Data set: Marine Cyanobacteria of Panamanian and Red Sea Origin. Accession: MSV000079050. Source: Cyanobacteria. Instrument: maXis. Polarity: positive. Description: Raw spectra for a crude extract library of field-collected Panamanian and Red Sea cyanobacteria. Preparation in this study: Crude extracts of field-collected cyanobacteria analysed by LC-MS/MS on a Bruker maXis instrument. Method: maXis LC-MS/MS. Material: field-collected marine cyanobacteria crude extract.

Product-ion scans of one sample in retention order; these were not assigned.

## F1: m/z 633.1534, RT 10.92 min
high: m/z 559.272, 633.149
mid: m/z 218.978, 223.065, 234.144, 269.981, 290.134, 308.152, 357.067, 372.102, 373.102, 374.105, 422.230, 459.213, 473.240, 475.214, 486.207, 499.211, 517.225, 549.256, 564.283, 572.393, 573.395, 576.268, 619.292, 630.397, 631.391, 631.473

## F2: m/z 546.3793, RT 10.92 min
high: m/z 207.063, 225.077, 281.133, 356.222, 543.379, 544.363, 546.378
mid: m/z 135.082, 137.065, 148.074, 179.072, 183.067, 189.055, 197.079, 251.115, 282.174, 321.150, 355.205, 377.199, 437.212, 439.235, 489.319, 543.526

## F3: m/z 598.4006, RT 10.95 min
high: m/z 598.396
mid: m/z 181.115, 221.141, 463.303, 587.423, 588.400, 595.308, 595.379, 595.918, 596.417, 596.488

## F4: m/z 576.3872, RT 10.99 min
high: m/z 576.384
mid: m/z 121.955, 144.084, 298.165, 439.274, 466.252, 513.204, 573.398, 573.439, 573.908, 574.414
low: m/z 465.255, 561.467, 565.402, 565.889

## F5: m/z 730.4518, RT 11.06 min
high: m/z 328.156, 346.169, 730.447
mid: m/z 101.073, 152.142, 169.122, 169.172, 187.115, 197.073, 241.143, 254.157, 260.164, 282.149, 288.160, 300.161, 306.172, 318.173, 360.151, 361.216, 385.318, 448.194, 490.414, 558.302, 670.419, 672.448, 727.566, 727.650, 728.488

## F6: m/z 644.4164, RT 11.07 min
high: m/z 145.104, 207.137, 223.093, 234.149, 256.131, 262.142, 265.098, 280.155, 320.143, 389.195, 391.251, 416.206, 472.267, 474.276, 534.304, 535.315, 584.396, 586.406, 588.352, 644.412
mid: m/z 207.063, 246.155, 361.757, 424.876, 456.318, 561.423, 585.401, 642.401

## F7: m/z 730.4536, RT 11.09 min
high: m/z 730.447
mid: m/z 169.170, 227.126, 254.151, 260.163, 270.141, 282.148, 300.160, 306.169, 318.166, 319.192, 328.149, 346.160, 347.168, 391.210, 475.226, 498.276, 558.311, 561.320, 614.371, 619.315, 620.331, 670.426, 671.426, 672.442, 727.632, 728.565, 728.913

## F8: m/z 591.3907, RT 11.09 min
high: m/z 479.254, 591.387
mid: m/z 145.101, 163.113, 252.122, 311.154, 367.141, 478.275, 480.277, 501.230, 515.209, 549.152, 588.299, 588.422, 588.573, 589.393, 589.440

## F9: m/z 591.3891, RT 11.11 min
high: m/z 591.386
mid: m/z 479.263, 480.269, 551.267, 589.373
low: m/z 91.055, 98.033, 143.084, 169.081, 210.174, 291.208, 311.293, 366.144, 394.241, 436.129, 461.257, 478.281, 533.408, 588.411, 589.326

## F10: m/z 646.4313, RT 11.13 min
high: m/z 234.149, 534.302, 586.407, 644.413, 646.429
mid: m/z 205.087, 207.140, 223.096, 235.153, 246.148, 256.135, 262.146, 274.145, 280.154, 281.159, 292.159, 302.136, 320.151, 472.268, 474.282, 475.283, 477.252, 532.284, 535.307, 584.391, 585.395, 587.409, 588.414

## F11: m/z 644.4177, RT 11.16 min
high: m/z 472.266, 584.396, 644.412
mid: m/z 207.136, 223.095, 234.148, 235.148, 256.134, 262.143, 274.141, 280.155, 302.140, 320.146, 321.159, 362.166, 473.265, 474.286, 477.317, 478.327, 528.332, 532.284, 534.299, 535.309, 585.394, 586.414, 587.411, 641.450, 642.444

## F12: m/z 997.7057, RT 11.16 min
high: m/z 997.699
mid: m/z 154.059, 177.161, 250.041, 268.054, 355.066, 429.220, 476.235, 477.318, 546.361, 546.401, 559.406, 560.388, 591.392, 622.287, 993.730, 993.784, 994.660, 995.758

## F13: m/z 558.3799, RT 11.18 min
high: m/z 181.121, 446.252, 448.270, 558.378
mid: m/z 179.074, 206.114, 208.133, 209.129, 234.113, 236.129, 254.139, 272.132, 276.119, 336.140, 362.173, 369.222, 388.247, 502.404, 556.495
low: m/z 112.874, 127.075, 136.117, 153.107, 163.111, 287.190, 290.143, 390.189, 498.367

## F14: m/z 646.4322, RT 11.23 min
high: m/z 646.428
mid: m/z 188.144, 205.084, 216.136, 223.098, 234.151, 244.131, 262.144, 280.155, 284.148, 305.169, 362.156, 414.255, 473.274, 474.288, 526.384, 534.305, 559.267, 586.408, 587.413, 644.414
low: m/z 190.160, 374.220, 472.268, 475.285, 579.294, 584.394, 633.308

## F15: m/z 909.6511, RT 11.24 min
high: m/z 909.650
mid: m/z 257.143, 259.169, 360.257, 433.206, 459.352, 477.319, 629.229, 678.415, 858.844, 907.602
low: m/z 255.111, 404.224, 412.191, 565.245, 628.260, 906.741, 906.997

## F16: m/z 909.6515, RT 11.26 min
high: m/z 909.649
mid: m/z 171.065, 221.134, 259.165, 305.971, 386.201, 454.256, 457.338, 477.317, 478.315, 563.345, 628.245, 630.222, 702.395, 905.718, 906.533, 906.708, 907.583
low: m/z 341.186, 452.314, 560.411, 575.300, 907.606

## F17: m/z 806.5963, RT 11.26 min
high: m/z 806.589
mid: m/z 135.045, 184.074, 347.284, 413.282, 522.375, 523.385, 785.602, 803.495, 803.605, 804.584
low: m/z 474.275, 477.317, 520.358, 530.419

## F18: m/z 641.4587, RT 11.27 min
high: m/z 105.070, 153.055, 234.147, 235.132, 244.133, 260.126, 262.142, 280.154, 293.190, 302.211, 320.154, 341.179, 365.199, 382.296, 388.229, 390.231, 474.279, 477.317, 478.315, 578.468, 584.387, 586.403, 599.431, 638.480, 639.317
mid: m/z 480.559, 564.432, 631.396

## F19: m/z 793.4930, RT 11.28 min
high: m/z 517.273, 793.486
mid: m/z 334.245, 338.200, 358.244, 358.273, 372.230, 404.214, 477.316, 478.327, 518.278, 761.476, 762.484, 763.466, 791.511
low: m/z 91.051, 149.093, 151.063, 168.081, 184.075, 259.216, 273.065, 314.317, 333.247, 424.286, 478.373, 629.382, 790.513

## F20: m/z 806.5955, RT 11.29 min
high: m/z 806.591
mid: m/z 167.029, 187.023, 275.126, 301.158, 423.369, 477.323, 478.315, 502.353, 503.348, 542.468, 560.387, 751.528, 802.422, 803.427, 803.603, 804.582
low: m/z 106.082, 252.148, 505.376, 520.368, 523.376, 744.520, 745.541, 749.535, 802.626, 803.394, 804.465

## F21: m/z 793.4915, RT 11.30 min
high: m/z 517.279, 793.487
mid: m/z 491.256, 518.281, 761.477, 790.508, 791.451, 791.512
low: m/z 91.056, 105.068, 136.080, 161.139, 169.100, 199.148, 240.101, 299.146, 360.241, 477.307, 500.397, 519.279, 533.354, 563.278, 606.494, 636.339, 729.431, 730.441, 762.473, 791.665

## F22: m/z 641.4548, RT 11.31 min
high: m/z 477.321, 478.319, 624.439, 625.443, 641.449
mid: m/z 114.050, 181.100, 205.170, 216.137, 290.181, 298.167, 305.179, 311.158, 317.187, 356.204, 361.307, 366.200, 371.212, 391.288, 417.296, 425.292, 472.266, 578.463, 582.430, 586.420, 638.488, 639.266, 639.395

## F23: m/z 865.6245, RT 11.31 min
high: m/z 365.194, 474.357, 475.364, 477.317, 478.322, 533.257, 592.264, 593.274, 865.619
mid: m/z 169.168, 170.110, 245.137, 258.074, 362.234, 413.256, 417.304, 448.270, 459.216, 477.773, 478.217, 482.274, 575.287, 591.250, 592.949, 594.276, 850.322, 863.569, 863.649

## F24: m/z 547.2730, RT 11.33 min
high: m/z 547.273
mid: m/z 109.107, 137.040, 237.144, 272.244, 291.177, 341.208, 420.235, 447.190, 461.194, 463.209, 473.199, 475.212, 476.220, 477.226, 477.271, 487.227, 488.225, 489.245, 491.264, 504.247, 515.243, 516.235, 516.266, 517.264, 520.287, 545.385, 545.533

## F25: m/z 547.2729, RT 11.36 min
high: m/z 476.218, 547.270
mid: m/z 461.195, 462.231, 473.194, 475.209, 476.258, 477.242, 487.206, 488.214, 491.236, 504.255, 516.253, 519.266, 532.246, 545.364
low: m/z 349.266, 361.273, 459.218, 460.265, 473.253, 474.205, 487.255, 489.221, 503.235, 505.247, 518.267, 520.267

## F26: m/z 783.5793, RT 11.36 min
high: m/z 391.281, 393.298, 394.302, 413.267, 414.271
mid: m/z 301.140, 392.281
low: m/z 184.073, 185.083, 189.016, 236.149, 279.157, 302.136, 307.223, 395.301, 415.273, 518.393, 586.377, 779.570, 780.680, 781.511, 781.649

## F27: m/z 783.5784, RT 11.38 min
high: m/z 391.282, 393.296, 394.300, 413.266, 414.269
mid: m/z 301.141, 392.285, 395.299, 415.270
low: m/z 171.004, 184.074, 189.015, 279.157, 302.146, 307.223, 780.577

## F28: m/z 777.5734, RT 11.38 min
high: m/z 391.282, 413.266, 414.271, 777.570
mid: m/z 301.139, 392.287, 393.298
low: m/z 184.074, 189.015, 236.146, 279.155, 311.256, 431.283, 500.406, 515.405, 773.523, 775.414, 775.507

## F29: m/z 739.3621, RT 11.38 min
high: m/z 134.097, 181.050, 207.067, 209.080, 219.098, 220.101, 236.150, 242.973, 244.970, 253.072, 380.314, 383.197, 413.265, 461.062, 463.057, 464.065, 465.063, 495.326, 502.450, 503.445, 739.354
mid: m/z 116.072, 144.100, 163.074, 489.397, 500.396, 551.379, 737.429

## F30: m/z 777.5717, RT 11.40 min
high: m/z 391.282, 413.266
mid: m/z 301.141, 392.286, 414.270, 777.571
low: m/z 171.003, 279.156

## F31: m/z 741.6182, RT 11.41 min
high: m/z 134.097, 219.096, 244.969, 246.968, 254.153, 318.169, 380.317, 439.393, 461.062, 463.060, 465.058, 502.445, 739.357, 741.617
mid: m/z 116.069, 206.996, 208.995, 220.098, 221.093, 236.152, 242.973, 300.159, 381.320, 462.064, 464.065, 474.413, 488.396, 684.439

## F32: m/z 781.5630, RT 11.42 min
high: m/z 391.282, 413.267, 414.270
mid: m/z 301.141, 392.286
low: m/z 279.155, 393.293, 415.275

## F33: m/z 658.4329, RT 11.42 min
high: m/z 598.410, 658.430
mid: m/z 228.138, 246.149, 256.130, 274.145, 275.154, 292.154, 310.162, 374.154, 426.260, 486.278, 487.285, 546.304
low: m/z 150.124, 200.148, 201.126, 219.138, 230.152, 293.161, 314.140, 317.170, 324.181, 375.148, 427.263, 538.386, 599.409, 656.561

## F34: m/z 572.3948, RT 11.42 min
high: m/z 572.393
mid: m/z 202.123, 230.116, 248.128, 266.138, 288.123, 348.140, 400.246, 460.269, 512.365
low: m/z 149.028, 174.128, 175.113, 193.124, 201.128, 203.122, 207.069, 220.135, 229.107, 235.103, 249.130, 318.180, 401.250, 438.441, 461.272, 513.374, 569.420, 570.423

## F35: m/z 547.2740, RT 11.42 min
high: m/z 248.128, 266.138, 435.251, 447.221, 521.292, 547.269
mid: m/z 174.129, 175.110, 202.119, 203.123, 220.134, 251.121, 433.201, 434.204, 448.259, 461.238, 462.243, 473.197, 476.255, 487.241, 489.262, 504.263, 516.256, 517.252, 519.263, 520.245, 522.297, 545.394

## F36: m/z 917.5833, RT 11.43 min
high: m/z 259.169, 260.173, 917.579
mid: m/z 203.108, 481.255, 503.243, 552.271, 565.241, 579.259, 580.263, 606.240, 607.254, 639.283, 858.548, 859.534, 885.555
low: m/z 187.063, 188.082, 510.249, 566.244, 581.273, 636.292, 640.285, 799.546, 803.481, 841.530, 860.527, 897.596

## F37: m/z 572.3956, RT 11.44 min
high: m/z 572.393
mid: m/z 202.122, 248.128, 266.140, 288.120, 400.246, 460.268, 512.373
low: m/z 133.099, 165.091, 171.121, 174.129, 175.110, 220.134, 221.113, 225.163, 230.116, 243.152, 249.130, 267.149, 289.121, 317.172, 318.174, 348.143, 401.248, 461.268, 513.377, 569.442

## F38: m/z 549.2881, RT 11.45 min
high: m/z 202.121, 248.128, 266.139, 549.288
mid: m/z 105.069, 119.048, 146.065, 147.117, 174.127, 175.112, 220.134, 230.117, 243.122, 249.131, 363.683, 364.175, 378.262, 435.255, 445.403, 447.213, 448.225, 461.220, 488.268, 520.242, 521.297, 522.294, 547.278
low: m/z 462.236

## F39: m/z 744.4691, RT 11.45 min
high: m/z 134.096, 219.097, 380.316, 463.059, 465.057, 684.448, 741.617, 742.618, 744.467
mid: m/z 116.071, 180.997, 188.055, 254.158, 272.165, 318.172, 337.189, 375.284, 379.221, 406.184, 440.391, 474.415, 491.343, 502.445, 503.452, 625.428, 663.495, 740.670, 741.353

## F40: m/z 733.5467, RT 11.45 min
high: m/z 733.542
mid: m/z 143.087, 153.055, 181.048, 181.086, 184.071, 207.064, 235.065, 243.087, 253.070, 271.085, 287.133, 358.271, 365.128, 383.212, 395.286, 407.180, 407.220, 446.341, 461.056, 474.379, 495.324, 622.185, 672.521, 730.568, 731.476, 731.517, 731.566

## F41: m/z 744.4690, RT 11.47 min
high: m/z 134.096, 219.096, 380.315, 463.058, 465.061, 740.527, 740.665, 741.533, 741.617, 742.620, 744.467
mid: m/z 180.999, 188.052, 246.968, 254.154, 256.164, 282.148, 300.163, 318.172, 379.226, 491.343, 502.440, 503.447, 565.490, 663.495, 684.439, 685.469, 742.536

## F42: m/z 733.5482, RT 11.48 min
high: m/z 134.099, 157.100, 169.165, 172.943, 183.109, 184.074, 189.080, 209.072, 219.096, 235.059, 253.068, 271.083, 292.156, 305.146, 358.293, 383.207, 404.273, 435.225, 461.055, 475.763, 522.394, 569.305, 630.413, 729.523, 730.490, 730.562, 731.497, 731.568

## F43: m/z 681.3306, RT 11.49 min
high: m/z 580.305, 581.311, 681.328
mid: m/z 339.341, 344.258, 345.270, 376.231, 479.242, 480.248, 493.265, 521.288, 522.297, 533.264, 549.283, 551.256, 565.274, 575.271, 576.271, 582.313, 607.289, 649.312
low: m/z 105.069, 338.336, 378.247, 547.272, 579.300, 662.654, 666.637

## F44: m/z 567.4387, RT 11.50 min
high: m/z 175.111, 202.123, 220.133, 230.115, 248.128, 266.138, 378.263
mid: m/z 121.065, 147.119, 174.128, 203.108, 203.128, 204.132, 221.117, 249.134, 265.270, 267.144, 288.121, 302.046, 311.264, 348.144, 379.270, 380.272, 400.247, 460.265, 490.386, 491.388, 512.368

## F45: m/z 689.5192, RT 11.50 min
high: m/z 388.230, 390.242, 689.515
mid: m/z 97.862, 119.086, 120.081, 131.081, 133.097, 140.050, 145.099, 148.124, 155.092, 184.005, 222.096, 257.133, 259.147, 266.136, 290.161, 344.261, 345.257, 348.186, 356.205, 358.221, 370.215, 376.231, 377.231, 391.250, 687.469

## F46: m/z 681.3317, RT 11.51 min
high: m/z 479.242, 579.300, 580.304, 581.307, 681.329
mid: m/z 339.344, 340.352, 344.262, 345.260, 376.233, 448.261, 477.313, 480.246, 503.241, 521.290, 547.272, 551.272, 552.272, 565.282, 566.284, 575.270, 576.272, 582.312, 594.315, 607.293, 608.299, 649.308, 677.493

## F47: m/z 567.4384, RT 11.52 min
high: m/z 119.049, 175.115, 202.122, 220.134, 248.129, 266.139, 267.139, 378.262, 400.246, 526.295
mid: m/z 100.075, 121.064, 133.082, 147.115, 174.128, 185.132, 203.107, 230.114, 288.122, 302.044, 311.292, 460.268, 476.359, 490.386, 512.376, 527.292, 528.301, 565.361

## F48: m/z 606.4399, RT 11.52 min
high: m/z 217.124, 258.149, 276.159, 606.440
mid: m/z 150.104, 161.129, 189.126, 190.123, 196.136, 207.107, 234.150, 235.135, 245.117, 248.126, 259.152, 264.127, 266.130, 277.158, 304.156, 322.164, 336.184, 337.182, 364.178, 434.289, 603.408, 603.539, 604.406, 604.504

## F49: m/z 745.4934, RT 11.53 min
high: m/z 134.096, 179.011, 184.075, 219.094, 244.975, 282.152, 300.162, 318.165, 334.309, 380.231, 380.315, 381.315, 463.056, 464.064, 492.362, 565.500, 566.496, 664.511, 741.532, 741.611, 741.671, 742.532, 742.618, 743.558, 743.619
mid: m/z 246.968, 254.151, 503.449

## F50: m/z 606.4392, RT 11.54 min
high: m/z 217.122, 258.147, 276.161, 603.418, 606.437
mid: m/z 141.022, 146.116, 149.098, 190.125, 216.137, 230.150, 234.143, 277.163, 294.169, 301.172, 322.165, 323.164, 329.228, 336.181, 337.189, 365.185, 432.891, 434.293, 435.295, 602.472, 603.454, 604.419, 604.860

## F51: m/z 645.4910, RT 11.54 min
high: m/z 388.232, 389.239, 390.242, 645.492
mid: m/z 97.010, 105.068, 140.049, 143.087, 157.107, 166.064, 224.110, 235.128, 264.275, 304.172, 333.169, 356.204, 370.218, 371.221, 372.232, 373.244, 475.268, 587.407, 624.440, 626.459, 639.818, 642.463, 643.361, 643.445
